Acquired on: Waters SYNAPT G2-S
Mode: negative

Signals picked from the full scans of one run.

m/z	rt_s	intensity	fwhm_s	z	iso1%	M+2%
429.117	424	3.3e2	5	-	-	-
379.213	424	2.9e2	6	-	-	-
237.112	424	2.8e2	8	-	-	-
428.903	424	2.5e2	10	-	-	-
292.889	424	2.4e2	7	-	-	-
244.887	424	2.2e2	20	-	-	-
509.218	427	1.2e3	7	1	34	-
358.938	427	8.2e2	3	-	-	-
169.971	427	8.1e2	5	-	-	-
311.931	427	5.6e2	8	-	-	-
453.925	427	3.3e2	39	-	-	-
250.956	427	2.3e2	6	-	-	-
398.878	428	4.7e2	7	-	-	-
398.865	428	3.0e2	10	-	-	-
250.965	428	2.5e2	9	-	-	-
450.882	430	8.3e2	38	-	-	-
249.962	430	6.4e2	13	-	-	-
292.927	430	4.7e2	15	-	-	-
306.919	430	3.7e2	48	-	-	-
617.222	431	6.4e2	6	-	-	-
785.576	431	3.8e2	15	-	-	-
289.122	431	3.4e2	20	-	-	-
225.114	431	3.0e2	11	-	-	-
241.106	431	2.9e2	20	-	-	-
263.878	432	5.7e2	13	-	-	-
398.903	432	3.0e2	11	-	-	-
431.168	432	3.0e2	5	-	-	-
797.543	432	2.4e2	15	-	-	-
363.181	433	6.6e2	48	-	-	-
267.029	433	6.5e2	4	-	-	-
298.943	433	6.3e2	13	-	-	-
861.548	433	6.3e2	12	-	-	-
519.330	433	4.0e2	9	-	-	-
265.875	433	3.3e2	20	-	-	-
858.683	433	2.2e2	7	-	-	-
361.165	433	2.2e2	6	-	-	-
287.611	434	8.1e2	17	2	39	-
214.913	434	3.6e2	17	-	-	-
394.197	434	3.4e2	8	-	-	-
349.235	434	3.2e2	14	-	-	-
